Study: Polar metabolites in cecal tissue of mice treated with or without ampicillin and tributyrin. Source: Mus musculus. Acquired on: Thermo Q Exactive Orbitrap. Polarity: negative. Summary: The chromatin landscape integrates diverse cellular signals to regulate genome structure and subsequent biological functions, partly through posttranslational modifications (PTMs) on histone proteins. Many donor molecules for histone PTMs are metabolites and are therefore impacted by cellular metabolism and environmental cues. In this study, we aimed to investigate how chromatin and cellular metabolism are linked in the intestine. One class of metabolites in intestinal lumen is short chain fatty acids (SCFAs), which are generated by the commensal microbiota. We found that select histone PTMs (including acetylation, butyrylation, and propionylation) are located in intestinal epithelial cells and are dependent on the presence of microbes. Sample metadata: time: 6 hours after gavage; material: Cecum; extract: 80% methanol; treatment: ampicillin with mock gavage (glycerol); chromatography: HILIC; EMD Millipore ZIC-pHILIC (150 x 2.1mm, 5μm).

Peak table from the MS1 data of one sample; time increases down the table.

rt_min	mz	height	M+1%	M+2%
15.72	304.044	1.6e5	13	-
15.72	273.038	1.3e5	-	-
15.72	177.040	9.4e4	-	-
15.72	326.026	5.7e4	-	-
15.72	88.012	3.7e4	-	-
15.75	73.004	1.6e5	-	-
15.76	478.090	1.2e5	14	9
15.76	454.089	9.2e4	-	-
15.76	452.135	8.3e4	18	-
15.76	689.192	5.3e4	26	-
15.76	445.052	5.1e4	11	-
15.76	869.172	3.6e4	27	-
15.78	111.009	3.6e5	-	-
15.78	274.104	4.6e4	-	-
15.79	455.085	3.2e5	15	5
15.79	472.063	1.4e5	14	4
15.81	59.014	1.1e5	-	-
15.81	371.019	9.4e4	-	-
15.81	74.025	6.9e4	-	-
15.81	365.002	6.2e4	-	-
15.81	248.984	5.9e4	-	-
15.81	196.006	4.7e4	-	-
15.81	274.980	3.7e4	-	-
15.81	151.040	3.3e4	-	-
15.82	537.017	1.6e5	10	5
15.82	711.221	1.0e5	-	-
15.82	552.990	7.3e4	11	9
15.82	837.229	6.1e4	33	10
15.82	448.996	5.7e4	14	-
15.82	515.034	5.4e4	-	-
15.82	558.999	5.0e4	10	-
15.82	574.972	3.9e4	11	9
15.82	709.030	3.4e4	-	-
15.85	238.994	1.5e5	-	-
15.85	197.003	1.3e5	-	-
15.85	131.035	7.2e4	-	-
15.85	402.986	4.6e4	-	-
15.85	409.043	4.3e4	-	-
15.85	351.006	3.7e4	-	-
15.85	203.067	3.4e4	-	-
15.85	427.054	3.4e4	-	-
15.85	453.070	1.1e5	-	-
15.85	470.038	1.1e5	13	-
15.88	229.012	1.2e5	-	-
15.88	270.931	9.2e4	-	-
15.88	159.030	5.0e4	-	-
15.88	61.008	4.1e4	-	-
15.89	752.061	4.9e4	25	7
15.91	142.051	6.1e4	-	-
15.91	401.057	4.3e4	-	-
15.91	291.083	3.8e4	-	-
15.91	212.963	3.6e4	-	-
15.92	517.025	3.7e4	15	15
15.95	515.056	1.4e5	14	-
15.95	533.066	6.8e4	-	-
15.95	598.037	6.2e4	16	-
15.95	620.019	4.9e4	17	-
15.95	580.047	3.8e4	19	-
15.95	622.060	3.3e4	27	-
15.98	316.034	2.2e5	10	-
15.98	122.025	1.2e5	-	-
15.98	80.975	4.1e4	-	-
15.98	448.004	8.3e4	11	-
15.98	647.065	5.6e4	23	-
15.98	463.978	3.7e4	-	-
15.98	750.059	3.5e4	27	-
15.98	853.053	3.3e4	33	-
16.01	258.038	2.9e5	8	-
16.01	73.004	1.3e5	-	-
16.01	105.019	9.8e4	-	-
16.01	166.015	7.5e4	-	-
16.01	60.977	3.5e4	-	-
16.02	529.118	2.1e5	18	5
16.02	504.078	5.7e4	18	-
16.04	103.999	2.0e5	-	-
16.04	171.041	9.9e4	-	-
16.04	341.004	5.4e4	-	-
16.04	298.070	4.4e4	-	-
16.05	659.041	7.5e4	19	-
16.05	534.064	7.1e4	17	-
16.05	493.027	6.8e4	12	-
16.05	681.140	5.5e4	23	-
16.05	549.132	4.7e4	-	-
16.05	461.078	4.2e4	-	-
16.07	357.104	3.6e5	14	-
16.07	232.010	1.3e5	-	-
16.07	361.018	5.4e4	-	-
16.07	247.984	5.2e4	-	-
16.08	637.058	1.6e5	17	5
16.08	575.128	7.1e4	22	-
16.08	723.201	6.9e4	27	9
16.08	557.117	6.8e4	-	-
16.08	848.095	4.8e4	27	-
16.08	593.079	3.6e4	19	-
16.11	168.991	2.4e5	-	-
16.11	224.023	1.7e5	-	-
16.11	421.064	1.2e5	-	-
16.11	253.050	4.2e4	-	-
16.11	146.028	4.2e4	-	-
16.11	61.008	3.7e4	-	-
16.11	118.999	3.6e4	-	-
16.11	148.052	3.4e4	-	-
16.11	603.159	2.4e5	22	6
16.11	443.047	1.1e5	9	-
16.11	527.102	1.0e5	19	-
16.11	865.118	9.6e4	24	-
16.11	568.140	8.8e4	20	5
16.11	573.111	6.2e4	14	-
16.11	602.162	6.0e4	-	-
16.11	459.021	4.7e4	-	-
16.14	289.995	4.6e4	-	-
16.14	176.936	3.3e4	-	-
16.14	843.136	1.8e5	21	7
16.14	654.083	1.2e5	15	-
16.14	670.057	6.1e4	13	-
16.14	501.031	5.8e4	15	-
16.14	817.109	4.0e4	29	-
16.14	481.030	3.7e4	-	-
16.17	120.981	2.4e5	-	-
16.17	260.016	3.7e4	-	-
16.17	283.264	3.5e4	-	-
16.18	839.092	5.2e4	29	-
16.18	632.072	3.8e4	-	-
16.18	460.086	3.4e4	-	-
16.20	128.010	3.0e5	-	-
16.20	107.036	1.7e5	-	-
16.20	88.988	8.6e4	-	-
16.20	132.057	8.6e4	-	-
16.20	145.052	5.8e4	-	-
16.20	136.052	5.8e4	-	-
16.20	220.988	5.5e4	-	-
16.20	92.025	4.6e4	-	-
16.20	121.052	4.4e4	-	-
16.20	107.025	4.0e4	-	-
16.20	91.030	3.9e4	-	-
16.20	135.971	3.5e4	-	-
16.21	769.111	1.2e5	24	8
16.21	662.158	8.9e4	29	11
16.21	773.120	4.7e4	25	-
16.21	628.056	4.4e4	20	-
16.21	824.176	3.6e4	30	-
16.23	115.044	3.7e5	-	-
16.23	82.041	3.2e5	-	-
16.23	73.005	1.9e5	-	-
16.23	124.007	1.3e5	-	-
16.23	71.054	5.0e4	-	-
16.23	219.978	3.9e4	-	-
16.23	117.060	3.4e4	-	-
16.24	441.069	7.5e4	15	-
16.24	552.145	5.7e4	19	-
16.24	562.083	5.6e4	13	-
16.24	791.094	5.3e4	18	-
16.24	580.058	5.1e4	20	-
16.24	462.091	4.7e4	-	-
16.24	584.067	4.0e4	-	-
16.24	454.062	3.4e4	-	-
16.26	68.051	2.3e5	-	-
16.26	243.027	2.1e5	-	-
16.26	222.008	1.9e5	-	-
16.26	163.025	8.5e4	-	-
16.26	146.028	8.0e4	-	-
16.26	359.062	6.1e4	-	-
16.26	167.997	5.4e4	-	-
16.26	191.997	3.8e4	-	-
16.30	294.083	1.8e5	-	-
16.30	387.114	1.0e5	-	-
16.30	194.025	8.1e4	-	-
16.30	84.046	4.1e4	-	-
16.30	695.087	1.0e5	26	8
16.33	111.009	1.3e5	-	-
16.33	239.034	6.7e4	-	-
16.33	711.221	2.3e5	29	8
16.33	488.059	1.4e5	14	4
16.33	482.128	1.2e5	-	-
16.36	103.040	1.4e5	-	-
16.36	223.046	9.6e4	-	-
16.37	510.041	6.4e4	15	-
16.37	806.234	5.9e4	30	10
16.39	126.031	2.1e5	5	-
16.39	281.031	7.7e4	-	-
16.40	467.091	1.1e5	19	5
16.43	303.013	4.4e4	-	-
16.43	201.052	3.8e4	-	-
16.46	207.999	1.4e5	-	-
16.46	319.114	5.8e4	-	-
16.49	131.035	8.8e4	-	-
16.49	233.078	6.3e4	-	-
16.49	231.027	4.3e4	-	-
16.49	130.984	4.2e4	-	-
16.49	253.050	4.1e4	-	-
16.49	146.961	3.7e4	-	-
16.52	158.978	2.6e5	13	15
16.52	223.973	3.5e4	-	-
16.56	160.025	1.1e5	-	-
16.56	291.072	7.6e4	-	-
16.56	116.929	6.9e4	-	-
16.56	150.983	4.3e4	-	-
16.56	196.000	3.8e4	-	-
16.56	293.176	3.5e4	-	-
16.56	483.126	3.8e4	25	-
16.59	259.970	4.3e4	-	-
16.62	194.997	1.2e5	-	-
16.62	237.989	9.4e4	-	-
16.62	221.060	8.6e4	-	-
16.62	185.007	7.1e4	-	-
16.62	136.033	6.6e4	-	-
16.65	107.036	2.4e5	-	-
16.65	229.012	1.9e5	-	-
16.65	322.044	1.2e5	13	-
16.65	145.052	8.9e4	-	-
16.65	326.988	7.8e4	-	-
16.65	121.052	5.3e4	-	-
16.65	108.020	3.8e4	-	-
16.65	61.008	3.8e4	-	-
16.65	180.931	3.8e4	-	-
16.69	254.913	1.9e5	-	-
16.69	314.905	1.4e5	-	-
16.69	196.895	1.4e5	-	-
16.69	124.007	1.0e5	-	-
16.69	170.997	7.2e4	-	-
16.69	236.903	6.9e4	-	-
16.69	316.034	4.5e4	-	-
16.69	118.999	3.3e4	-	-
16.72	96.960	2.6e5	-	-
16.72	330.879	5.0e4	-	-
16.72	210.008	3.9e4	-	-
16.72	142.975	3.7e4	-	-
16.72	97.001	3.6e4	-	-
16.72	412.882	3.5e4	-	-
16.73	548.818	3.9e4	-	-
16.73	532.843	3.5e4	-	-
16.75	87.009	3.2e5	-	-
16.75	98.974	1.5e5	-	-
16.75	356.999	1.4e5	-	-
16.75	334.880	1.1e5	-	-
16.75	167.002	9.5e4	-	-
16.75	196.951	9.0e4	-	-
16.75	111.971	5.4e4	-	-
16.75	315.022	5.0e4	26	-
16.75	178.940	3.8e4	-	-
16.75	341.108	3.5e4	-	-
16.76	512.822	1.5e5	6	-
16.76	699.116	7.8e4	20	10
16.76	453.069	6.5e4	-	-
16.76	610.799	4.0e4	-	-
16.76	537.063	3.5e4	15	-
16.76	510.862	3.4e4	-	-
16.78	387.115	6.7e4	-	-
16.78	261.038	4.3e4	-	-
16.78	123.056	4.0e4	-	-
16.78	96.938	3.8e4	-	-
16.78	158.925	3.6e4	-	-
16.79	503.162	2.3e5	19	5
16.79	525.035	3.9e4	24	-
16.81	106.041	2.8e5	-	-
16.82	541.029	2.1e5	23	10
16.82	549.167	8.7e4	25	9
16.85	439.086	1.5e5	-	-
16.88	266.967	3.3e4	-	-
16.88	806.234	6.2e4	26	10
16.91	72.993	2.3e5	-	-
16.91	168.991	2.1e5	-	-
16.91	560.140	2.5e5	22	5
16.91	691.211	8.6e4	36	9
16.91	841.169	5.0e4	-	-
16.94	73.005	2.8e5	-	-
16.94	203.104	6.8e4	-	-
16.94	831.180	5.9e4	28	-
16.94	779.208	4.7e4	34	10
16.97	87.009	3.8e5	5	-
16.97	276.025	5.2e4	-	-
16.97	799.236	6.2e4	28	-
17.00	84.009	3.4e5	-	-
17.00	73.004	3.0e5	-	-
17.00	72.993	2.4e5	-	-
17.00	274.025	1.1e5	-	-
17.01	629.135	8.7e4	27	9
17.03	275.022	3.5e5	-	-
17.03	132.964	1.5e5	-	-
17.03	153.000	1.2e5	-	-
17.03	132.815	5.0e4	-	-
17.03	349.022	4.7e4	-	-
17.06	133.064	1.4e5	-	-
17.06	230.991	7.1e4	-	-
17.06	61.008	4.3e4	-	-
17.06	125.900	3.4e4	-	-
17.10	73.005	2.7e5	-	-
17.10	142.051	6.8e4	-	-
17.10	238.977	3.3e4	-	-
17.13	216.928	1.3e5	-	-
17.13	232.902	8.6e4	-	-
17.13	170.997	6.2e4	-	-
17.13	189.052	5.9e4	-	-
17.13	450.839	4.8e4	-	-
17.16	192.051	1.2e5	-	-
17.16	236.903	5.6e4	-	-
17.16	289.033	4.8e4	-	-
17.17	625.949	8.6e4	13	-
17.19	62.997	1.5e5	-	-
17.19	198.918	9.1e4	-	-
17.19	264.036	4.3e4	-	-
17.19	60.977	4.2e4	-	-
17.20	573.964	6.0e4	22	-
17.20	641.922	4.5e4	12	13
17.20	527.971	4.2e4	13	-
17.22	174.947	1.1e5	-	-
17.22	111.009	7.3e4	-	-
17.22	289.115	4.8e4	-	-
17.22	316.034	3.5e4	-	-
17.22	194.997	3.4e4	-	-
17.26	402.995	8.7e4	-	-
17.26	74.025	7.4e4	-	-
17.26	146.009	5.6e4	-	-
17.26	261.007	4.6e4	-	-
17.26	277.002	3.8e4	-	-
17.26	270.029	3.5e4	-	-
17.26	782.984	3.5e4	17	-
17.29	296.008	3.5e5	-	-
17.30	685.008	1.2e5	20	6
17.30	587.030	7.0e4	20	7
17.30	700.981	6.0e4	21	12
17.30	603.004	3.8e4	26	10
17.32	193.035	7.3e4	-	-
17.33	460.028	1.2e5	12	4
17.33	579.988	5.7e4	-	-
17.35	297.011	4.0e4	-	-
17.36	482.010	9.6e4	12	3
17.36	481.050	5.6e4	17	-
17.36	497.984	4.6e4	11	7
17.36	725.109	4.0e4	26	-
17.39	117.019	1.8e5	-	-
17.39	272.000	3.6e4	-	-
17.39	88.004	3.5e4	-	-
17.42	106.041	2.4e5	-	-
17.42	107.036	8.5e4	-	-
17.43	549.168	3.7e4	20	-
17.45	101.024	2.1e5	-	-
17.45	423.022	4.1e4	-	-
17.48	242.034	9.7e4	-	-
17.48	202.997	8.5e4	-	-
17.48	60.977	4.3e4	-	-
17.49	610.166	1.5e5	22	6
17.49	439.054	6.0e4	15	-
17.52	404.014	9.4e4	16	-
17.52	176.020	3.8e4	-	-
17.52	131.071	3.4e4	-	-
17.52	742.069	1.1e5	27	-
17.52	536.069	3.5e4	19	-
17.55	152.986	3.5e5	-	-
17.55	73.005	1.5e5	-	-
17.55	182.997	1.4e5	-	-
17.55	61.008	4.1e4	-	-
17.58	175.036	1.4e5	-	-
17.58	241.059	5.6e4	-	-
17.58	166.054	5.1e4	-	-
17.58	153.998	3.8e4	-	-
17.58	106.981	3.3e4	-	-
17.61	103.999	2.0e5	-	-
17.61	259.022	1.5e5	-	-
17.61	132.030	1.4e5	-	-
17.61	79.957	5.3e4	-	-
17.61	126.003	4.3e4	-	-
17.61	89.941	4.1e4	-	-
17.61	61.008	3.8e4	-	-
17.65	213.007	7.1e4	-	-
17.68	73.005	1.5e5	-	-
17.68	60.009	1.2e5	-	-
17.68	221.030	7.4e4	-	-
17.68	59.014	5.3e4	-	-
17.71	188.981	5.8e4	-	-
17.71	72.993	5.0e4	-	-
17.71	217.976	4.2e4	-	-
17.74	164.957	2.6e5	-	-
17.74	103.004	4.3e4	-	-
17.77	275.088	1.1e5	11	-
17.78	873.274	7.5e4	33	11
17.81	827.268	1.4e5	35	10
17.84	203.020	2.4e5	-	-
17.84	118.999	1.7e5	-	-
17.84	111.009	1.4e5	-	-
17.84	73.005	1.2e5	-	-
17.84	261.073	1.2e5	10	-
17.84	313.004	4.9e4	-	-
17.87	243.062	1.1e5	-	-
17.87	192.023	8.0e4	-	-
17.87	100.988	4.4e4	-	-
17.87	61.008	4.4e4	-	-
17.87	291.018	3.7e4	-	-
17.90	165.040	3.6e5	-	-
17.90	120.994	9.2e4	-	-
17.91	744.085	9.3e4	25	6
17.94	106.041	2.7e5	-	-
17.94	170.991	2.2e5	5	-
17.94	289.068	1.8e5	12	-
17.94	271.057	1.3e5	11	-
17.94	107.036	1.1e5	-	-
17.94	149.009	7.6e4	-	-
17.94	145.052	4.5e4	-	-
17.94	77.004	4.1e4	-	-
17.94	68.014	3.7e4	-	-
